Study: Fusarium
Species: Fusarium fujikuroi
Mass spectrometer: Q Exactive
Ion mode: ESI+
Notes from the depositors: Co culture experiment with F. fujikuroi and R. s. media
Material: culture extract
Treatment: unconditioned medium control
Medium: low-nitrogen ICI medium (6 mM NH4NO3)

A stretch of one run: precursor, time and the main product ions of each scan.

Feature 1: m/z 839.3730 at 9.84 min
112.0373 3
262.1046 4
267.1356 6
335.1257 15
336.1286 5
337.1412 36
338.1443 8
354.1700 3
424.1736 3
426.1889 12
427.1890 3
436.1732 100
437.1766 30
438.1797 3

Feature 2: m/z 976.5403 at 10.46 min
267.1362 2
332.1104 18
333.1127 3
337.2540 4
355.2631 6
418.1622 3
427.3210 14
436.1714 4
445.3312 10
496.1940 100
497.1974 29
498.2007 3
503.3343 65
504.3374 18
505.3402 2
508.2311 7
509.2366 4

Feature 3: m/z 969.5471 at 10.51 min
332.1109 3
355.2625 2
427.3205 2
453.2248 16
454.2289 3
489.2016 77
489.3102 13
490.2055 19
490.3139 3
491.1993 14
496.1937 16
497.1972 4
503.3343 100
504.3377 26

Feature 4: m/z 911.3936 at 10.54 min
274.1048 7
332.1106 5
418.1614 2
436.1740 2
438.1888 100
439.1920 26
440.1941 3
496.1939 28
497.1979 7

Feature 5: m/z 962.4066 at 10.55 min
267.1348 2
332.1104 17
333.1132 3
335.1259 3
355.2622 3
418.1615 3
436.1738 3
438.1897 3
453.2262 6
454.2309 2
489.2016 26
489.3106 5
490.2057 7
491.1991 6
496.1940 100
497.1975 25
498.1986 2

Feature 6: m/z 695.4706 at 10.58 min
72.0818 3
74.0610 3
86.0973 25
135.0809 4
173.0965 3
181.1339 24
185.1651 11
209.1291 83
210.1328 9
213.1606 15
217.0498 4
267.1142 6
280.1652 4
294.2175 11
322.2128 100
323.2163 18
326.2458 3
393.2866 23
394.2897 6
421.2809 59
422.2848 16
534.3641 6

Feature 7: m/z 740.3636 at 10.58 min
74.0611 17
253.1314 15
347.1930 19
394.1601 12
407.1690 100
408.1711 25
425.2059 17
426.2426 25
440.2159 44
441.2222 17
449.2156 46
466.2310 50
467.2322 12
468.2105 40
481.2475 16
496.2411 15
497.2829 14
509.2374 38
525.2805 20
552.2929 26
553.2932 13
580.2877 41
581.2932 17
638.2948 27
639.3026 15
710.3514 39
711.3579 17
740.3649 18

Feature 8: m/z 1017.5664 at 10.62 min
332.1107 10
496.1944 17
497.1978 5
544.3610 100
545.3642 32
546.3682 3

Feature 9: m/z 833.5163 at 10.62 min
60.0455 100
74.0610 29
102.0559 2
264.2688 3
265.2520 7
282.2793 42
283.2831 7
300.2899 17
301.2936 4
312.1342 4
324.2913 3
330.3004 5
342.3008 12
360.3108 37
361.3138 8

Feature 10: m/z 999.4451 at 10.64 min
267.1353 11
268.1399 2
332.1104 9
335.1258 3
355.2621 2
360.1060 2
362.1567 3
408.1783 2
418.1635 4
436.1724 8
437.1773 3
496.1934 17
497.1945 5
498.2470 14
499.2514 4
524.1889 7
525.1915 3
526.2416 100
527.2448 30
528.2461 4
544.3632 2

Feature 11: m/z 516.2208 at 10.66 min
59.0503 2
100.1128 13
101.0605 3
105.0704 3
121.0654 2
185.1330 2
186.2223 4
211.1113 2
213.1277 4
229.0805 2
239.1060 2
241.1221 2
262.1181 2
355.2631 7
356.2667 3
381.1672 3
396.1905 100
397.1943 28
398.1966 4
465.2521 3

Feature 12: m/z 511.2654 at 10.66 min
73.0658 4
135.0809 100
136.0842 10
173.0963 3
177.0915 3
209.1175 4
227.0835 7
254.1022 19
255.1056 3
266.1302 3
313.1435 2
343.1540 2
355.2630 3
361.1645 21
362.1685 5
376.1879 3
433.2222 6

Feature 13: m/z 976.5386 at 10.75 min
332.1105 10
335.1254 3
427.3204 6
445.3315 4
496.1942 38
497.1979 10
503.3343 100
504.3376 30
505.3405 3

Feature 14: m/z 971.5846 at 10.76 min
185.1328 5
213.1277 10
241.1221 5
245.1538 6
263.1068 4
265.1224 8
318.1489 9
319.2427 8
332.1104 15
333.1147 7
335.1248 5
336.1605 7
337.2527 29
338.2564 8
346.1426 7
355.2634 31
356.2669 9
364.1545 6
378.1699 5
398.2422 5
427.3207 100
428.3240 28
445.3312 55
446.3344 16
463.3400 6
496.1940 33
497.1975 31
498.1993 7

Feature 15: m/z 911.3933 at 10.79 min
274.1050 11
332.1104 5
335.1245 2
438.1889 100
439.1921 26
440.1943 2
496.1938 18
497.1973 5

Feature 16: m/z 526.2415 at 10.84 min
93.0706 2
101.0604 3
105.0706 4
113.0602 4
115.0756 3
135.0808 25
136.0842 3
161.0961 3
173.0958 5
213.1277 4
227.0834 100
228.0869 23
229.0804 76
230.0837 9
267.1357 3
308.1110 3
315.1565 3
321.1696 3
337.1406 5
337.2520 2
355.2628 5
360.1045 3
385.2719 6
412.2859 3
436.1732 3
498.2438 3
524.1852 4
526.2405 53

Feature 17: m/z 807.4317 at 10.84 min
73.0657 3
75.0450 2
107.0498 3
133.0654 3
135.0809 100
136.0842 9
147.0802 4
173.0964 24
174.0999 3
191.1069 11
209.1176 31
210.1204 3
265.1447 3
281.1749 5
283.1543 20
284.1579 3
325.1801 44
326.1833 8
398.2415 3
438.1881 3
457.2373 5
493.2591 8
494.2618 3

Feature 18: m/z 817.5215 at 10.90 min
60.0455 86
88.0765 73
89.0798 3
184.0737 12
252.2682 3
264.2684 2
270.2788 4
282.2793 58
283.2831 12
300.2899 96
301.2933 20
308.2945 2
326.3059 8
344.3161 100
345.3194 22

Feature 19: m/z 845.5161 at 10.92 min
60.0455 80
88.0765 70
89.0796 3
135.0809 2
252.2683 3
264.2689 2
270.2804 4
282.2792 54
283.2824 8
300.2898 95
301.2937 14
326.3055 8
344.3159 100
345.3195 17

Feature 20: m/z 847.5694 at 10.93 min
60.0455 82
88.0765 73
89.0798 5
252.2684 2
270.2800 4
282.2793 54
283.2830 13
300.2899 96
301.2932 25
308.2945 2
326.3060 9
344.3160 100
345.3192 26
346.3217 3

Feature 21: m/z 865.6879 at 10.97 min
88.0765 47
135.0813 3
282.2794 27
283.2833 5
300.2899 55
301.2929 10
326.3062 4
337.2531 3
344.3160 100
345.3192 22
468.3475 3

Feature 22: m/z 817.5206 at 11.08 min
60.0455 84
88.0765 72
89.0798 3
184.0738 9
264.2687 2
270.2792 4
282.2793 58
283.2825 11
300.2900 100
301.2933 19
308.2964 3
326.3058 8
344.3160 91
345.3194 20

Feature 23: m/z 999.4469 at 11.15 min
267.1357 14
332.1106 10
335.1248 5
418.1622 9
436.1727 10
437.1777 3
496.1940 68
497.1982 19
498.2507 9
524.1879 11
525.1896 6
526.2416 100
527.2449 29

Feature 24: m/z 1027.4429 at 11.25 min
267.1355 9
280.0420 4
335.1246 7
360.1055 18
361.1089 6
370.0907 3
418.1628 9
419.1619 4
436.1743 8
496.1929 3
498.2438 4
506.1779 4
524.1895 100
525.1925 38
526.2437 78
527.2455 17

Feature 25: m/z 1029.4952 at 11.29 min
267.1367 3
335.1268 2
360.1065 2
362.1568 9
436.1750 3
496.1922 8
497.1989 3
524.1888 13
525.1893 7
526.2420 100
527.2446 33
528.2482 4
555.2536 8
556.2408 7
557.2365 2

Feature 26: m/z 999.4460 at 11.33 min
185.1330 3
213.1288 3
239.0920 2
252.0486 2
263.1072 3
265.1217 4
267.1354 8
318.1501 3
332.1098 8
333.1142 2
335.1252 11
346.1452 3
352.1543 3
360.1053 4
362.1569 5
369.2040 2
385.2737 4
408.1791 2
418.1627 4
436.1750 5
468.1989 2
496.1944 65
497.1974 22
524.1890 21
525.1919 11
526.2419 100
527.2448 29
528.2494 3

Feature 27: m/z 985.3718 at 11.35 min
185.1335 3
202.2426 2
246.0735 17
247.0756 3
265.1225 4
332.1090 3
335.1261 3
496.1950 34
497.1960 11
509.2342 3
510.2489 18
511.2467 11
512.1678 100
512.2440 4
513.1699 21
513.2825 4
514.1683 7
825.8739 2

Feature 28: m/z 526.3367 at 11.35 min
81.0708 3
89.0241 2
95.0863 2
135.1173 3
147.1169 2
149.1329 3
161.1324 2
163.1480 2
175.1480 2
189.1642 2
195.1382 4
215.1797 5
221.1535 5
229.1951 2
247.1692 5
261.1850 3
275.2010 4
311.2732 3
321.2586 4
339.2686 10
340.2721 2
357.2789 100
358.2822 28
359.2855 3
385.2732 3

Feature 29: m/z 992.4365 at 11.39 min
183.1179 20
185.1331 80
211.1127 37
213.1281 65
237.1273 36
239.1074 34
241.1219 24
245.1539 20
253.1219 21
263.1067 65
265.1227 100
267.1371 18
275.1071 19
281.1169 25
290.1537 23
300.1385 26
301.1452 23
308.1631 16
318.1488 82
328.1326 22
336.1607 47
346.1443 56
364.1535 33
378.1696 32
396.1832 18
406.1643 32
496.1951 67
497.1944 26

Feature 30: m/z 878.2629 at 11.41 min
135.0810 4
209.1171 3
239.0906 3
252.0474 3
267.1358 8
332.1108 18
333.1153 3
335.1256 15
336.1285 3
342.0949 4
352.1527 6
405.0583 10
406.0588 3
418.1632 6
436.1732 4
468.2008 4
478.1839 5
496.1943 100
497.1978 27
498.2007 3

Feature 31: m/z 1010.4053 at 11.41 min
265.1218 2
267.1359 5
332.1111 10
335.1258 10
337.1413 2
352.1507 4
418.1600 4
467.3132 2
478.1782 3
496.1940 100
497.1971 21

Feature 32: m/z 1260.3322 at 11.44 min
267.1349 2
332.1106 4
335.1258 4
405.0580 100
406.0616 20
496.1941 37
497.1978 9
877.0192 3

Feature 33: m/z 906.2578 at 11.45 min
195.0271 2
267.1354 8
280.0431 3
335.1261 15
336.1280 2
352.1520 5
360.1055 25
361.1086 3
370.0893 3
383.0769 15
405.0581 23
406.0623 3
408.1773 5
418.1632 3
436.1729 10
496.1927 6
524.1886 100
524.2567 5
525.1924 32
526.2449 22

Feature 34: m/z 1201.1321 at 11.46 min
405.0573 4
803.0336 4
804.0346 3
817.0605 5
818.0606 10
819.0643 100
820.0673 46
821.0651 17
836.0673 5
837.0705 3

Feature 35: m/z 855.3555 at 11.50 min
383.0761 13
384.0808 2
405.0581 100
406.0617 21
413.2663 40
414.2697 10
473.2876 76
474.2910 23
475.2921 2
819.0629 2

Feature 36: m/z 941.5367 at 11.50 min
185.1329 25
213.1276 24
237.1278 18
239.1066 19
241.1219 13
243.1386 9
245.1541 13
253.1227 10
263.1068 35
265.1225 49
266.1261 10
281.1174 12
300.1387 9
318.1492 39
328.1339 12
336.1596 28
346.1442 28
355.2631 100
356.2667 29
360.1615 11
364.1548 19
373.2729 12
378.1703 19
396.1810 12
456.2032 10
489.2558 12
558.2502 11
558.3766 18

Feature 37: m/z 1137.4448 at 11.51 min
383.0760 11
755.3765 100
756.3802 53
757.3831 6

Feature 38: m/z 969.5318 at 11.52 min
185.1330 55
211.1124 25
213.1275 50
237.1276 42
239.1075 35
241.1225 25
243.1382 20
245.1539 33
253.1211 17
263.1068 72
265.1225 100
266.1251 19
281.1176 23
290.1545 22
300.1374 23
318.1494 79
328.1344 23
336.1603 49
346.1438 57
355.2633 85
356.2659 17
360.1613 18
364.1556 31
378.1700 33
389.1625 33
406.1652 22
484.1952 25
496.1968 22

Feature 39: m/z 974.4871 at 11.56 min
267.1357 5
335.1261 11
352.1527 6
355.2643 8
356.2660 4
360.1059 11
408.1761 4
418.1609 4
436.1720 7
473.2872 7
496.1934 5
506.1780 5
524.1895 100
525.1929 32
526.2511 7
592.3615 9
593.3652 2

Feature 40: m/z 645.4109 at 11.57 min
121.0653 100
122.0686 7
126.0667 2
143.0929 2
319.2420 4
337.2527 16
338.2563 5
412.2850 6
532.3419 17
533.3459 7

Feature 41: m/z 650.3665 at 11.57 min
115.0736 2
185.1301 2
337.2507 3
470.2851 3
590.3455 100
591.3489 41
592.3500 6
650.3672 44

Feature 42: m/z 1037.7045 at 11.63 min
105.0706 20
180.1022 22
262.1432 5
319.2415 13
337.2525 42
338.2558 10
355.2630 5
394.2723 3
516.3473 100
517.3510 36
518.3519 5
534.3582 14
535.3591 5
592.3609 58
593.3634 20
594.3704 3

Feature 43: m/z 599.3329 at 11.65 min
105.0706 3
134.0970 100
135.0813 3
135.1002 9
218.1542 22
219.1577 3
246.1489 23
247.1524 3

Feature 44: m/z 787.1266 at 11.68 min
184.0737 14
357.2785 7
358.2820 3
405.0580 100
406.0615 22
407.0638 2

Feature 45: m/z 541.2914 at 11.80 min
100.1127 3
101.0604 2
105.0707 3
134.0969 100
135.0808 4
135.1002 10
173.0964 4
180.1023 2
227.0834 6
229.0801 3
234.1487 11
235.1517 2
262.1437 12
263.1457 2
318.1484 2
357.2758 2
454.2910 3
483.3080 7

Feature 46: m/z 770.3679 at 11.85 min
71.0866 3
81.0707 3
95.0864 3
109.1018 2
135.0809 100
136.0841 8
173.0963 14
191.1068 4
209.1179 2
227.0834 77
228.0867 10
229.0805 13
283.1544 19
284.1576 3
325.1801 33
326.1834 6
341.3041 4
511.2245 22
512.2289 8
513.2241 6
770.3714 4

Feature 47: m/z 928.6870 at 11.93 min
76.0403 10
146.1178 38
147.1213 4
199.1488 2
209.1331 6
211.1486 2
213.1639 8
227.1437 7
227.1791 5
228.1602 9
229.1612 3
241.1955 3
255.1745 3
319.2422 22
320.2477 6
337.2528 78
338.2560 18
355.2633 2
357.2772 4
366.2798 2
394.2745 5
482.3629 100
483.3662 34
484.3690 3
500.3726 8
501.3756 3
536.2938 3
558.3776 6

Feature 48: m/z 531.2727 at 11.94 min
117.0551 4
372.1784 20
373.1672 19
374.1708 5
375.1617 6
389.3053 5
391.1775 8
393.1804 5
409.1642 3
411.1863 22
412.1850 13
413.1989 27
414.1972 48
415.1971 18
425.2094 4
429.1939 100
430.1956 43
431.1938 41
432.2076 38
433.2085 15
444.1682 3
447.2048 25
448.2080 8
449.2036 9
450.2186 12
451.2189 5
467.2296 4
468.2292 5

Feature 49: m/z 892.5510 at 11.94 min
107.9674 100
413.2662 51
414.2694 6
415.2816 25
416.2851 8
431.2800 3
437.2634 14
438.2668 3
500.2591 33
501.2597 10
558.3765 2

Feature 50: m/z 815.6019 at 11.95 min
115.0758 3
159.1171 3
184.0737 19
209.1329 2
213.1637 3
227.1432 5
241.1956 2
259.1691 3
319.2422 7
337.2526 12
338.2558 4
357.2788 5
369.2789 100
370.2823 25
371.2862 3
387.2892 15
388.2933 4

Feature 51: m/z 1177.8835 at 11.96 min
175.1484 2
195.1385 3
215.1797 3
221.1539 2
229.1949 2
243.2107 3
321.2579 4
339.2683 11
340.2709 2
357.2788 100
358.2822 23
